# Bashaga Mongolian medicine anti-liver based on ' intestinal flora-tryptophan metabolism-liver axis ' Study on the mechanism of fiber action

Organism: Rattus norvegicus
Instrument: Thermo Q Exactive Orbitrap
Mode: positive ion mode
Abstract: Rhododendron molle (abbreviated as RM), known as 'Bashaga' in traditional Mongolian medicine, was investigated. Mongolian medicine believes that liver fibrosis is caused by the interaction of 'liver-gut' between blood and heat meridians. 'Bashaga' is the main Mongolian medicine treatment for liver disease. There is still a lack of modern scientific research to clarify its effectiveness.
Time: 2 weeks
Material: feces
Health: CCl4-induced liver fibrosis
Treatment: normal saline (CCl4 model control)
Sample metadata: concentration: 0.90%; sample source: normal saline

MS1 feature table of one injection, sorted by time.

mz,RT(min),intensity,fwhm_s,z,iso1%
407.3293,6.94,3.3e5,19,-,-
313.2373,6.94,2.9e5,15,-,-
237.1487,6.94,1.9e5,41,-,-
205.1226,6.94,1.8e5,52,-,-
154.0052,6.94,1.8e5,52,-,-
920.5421,6.94,1.8e5,17,-,-
529.3425,6.94,1.7e5,20,-,-
130.1642,6.94,1.7e5,37,-,-
286.2564,6.94,1.7e5,11,-,-
305.2475,6.94,1.5e5,15,-,-
235.2058,6.94,1.5e5,43,-,-
441.3731,6.97,5.9e5,11,1,31
397.3105,6.97,4.5e5,22,-,-
205.1590,6.97,2.5e5,15,-,-
317.6986,6.97,2.0e5,13,-,-
191.1433,6.97,1.9e5,17,-,-
217.1590,6.97,1.7e5,22,-,-
108.0234,6.97,1.6e5,17,-,-
466.2930,6.97,1.5e5,9,-,-
419.3310,7.01,1.7e6,9,1,33
293.2113,7.01,1.5e6,15,1,20
498.3280,7.01,9.3e5,13,-,-
424.2825,7.01,6.9e5,17,1,32
203.1433,7.01,4.0e5,11,-,-
342.3370,7.01,3.5e5,7,-,-
379.2997,7.01,3.1e5,11,-,-
329.2479,7.01,1.6e5,11,-,-
391.2457,7.05,1.3e6,19,1,24
110.5222,7.05,2.9e5,24,-,-
526.3021,7.05,2.2e5,11,-,-
167.9822,7.05,1.5e5,48,-,-
281.2478,7.08,2.0e6,9,1,20
263.2373,7.08,1.5e6,9,1,21
353.2669,7.08,1.3e6,9,-,-
394.2780,7.08,1.3e6,9,1,29
439.3214,7.08,1.3e6,9,1,27
295.2634,7.08,6.2e5,9,-,-
331.2847,7.08,4.5e5,7,-,-
689.4011,7.08,4.5e5,43,-,-
311.2217,7.08,4.3e5,30,-,-
245.2265,7.08,4.2e5,13,-,-
417.2965,7.08,3.9e5,9,-,-
195.0808,7.08,3.4e5,15,-,-
393.3153,7.08,3.2e5,9,-,-
209.0963,7.08,2.7e5,11,-,-
311.2581,7.08,1.8e5,13,-,-
354.9321,7.08,1.6e5,63,-,-
130.1551,7.08,1.5e5,11,-,-
493.2934,7.12,1.0e6,24,1,31
339.2896,7.12,6.4e5,20,1,27
475.2826,7.12,6.2e5,15,-,-
411.3263,7.12,4.7e5,11,1,27
239.1645,7.12,3.9e5,11,-,-
508.3414,7.12,2.9e5,13,-,-
470.3668,7.12,2.0e5,9,-,-
111.5413,7.12,1.6e5,61,-,-
453.3000,7.12,1.5e5,37,-,-
358.3682,7.15,9.9e5,9,-,-
417.3368,7.15,9.1e5,9,1,29
484.2666,7.15,8.2e5,11,-,-
511.3036,7.15,6.9e5,24,1,31
201.9760,7.15,3.6e5,24,-,-
533.2857,7.15,3.6e5,17,-,-
426.3439,7.15,3.2e5,11,-,-
439.2847,7.15,2.6e5,13,-,-
314.3055,7.15,1.6e5,15,-,-
416.3245,7.15,1.6e5,35,-,-
459.3479,7.19,1.4e6,13,1,32
466.3355,7.19,1.3e6,9,1,30
401.2879,7.19,1.0e6,15,-,-
488.3171,7.23,1.4e6,9,1,29
485.2497,7.23,9.6e5,11,-,-
326.3783,7.23,7.5e5,9,-,-
343.2999,7.23,6.4e5,6,-,-
307.2268,7.23,6.1e5,9,-,-
347.2205,7.23,4.7e5,9,-,-
427.3214,7.23,4.6e5,15,-,-
507.2317,7.23,4.5e5,11,-,-
360.2279,7.23,4.2e5,56,2,51
325.2376,7.23,3.5e5,9,-,-
503.3712,7.23,3.0e5,11,-,-
441.3007,7.23,2.7e5,17,-,-
495.3092,7.23,2.6e5,11,-,-
314.3419,7.23,2.3e5,15,-,-
437.3053,7.23,2.1e5,22,-,-
271.2059,7.23,1.8e5,22,-,-
399.3260,7.26,2.3e6,13,1,31
219.1745,7.26,2.1e6,11,-,-
318.7062,7.26,1.7e6,6,-,-
409.3471,7.26,1.6e6,11,1,26
207.1746,7.26,1.5e6,11,-,-
263.2007,7.26,1.4e6,6,-,-
201.1639,7.26,1.4e6,9,-,-
149.1327,7.26,1.3e6,11,-,-
331.2631,7.26,1.1e6,9,-,-
189.1640,7.26,1.1e6,11,-,-
427.3574,7.26,1.0e6,13,-,-
403.3359,7.26,9.0e5,9,-,-
203.1797,7.26,8.6e5,11,-,-
245.1901,7.26,8.5e5,11,-,-
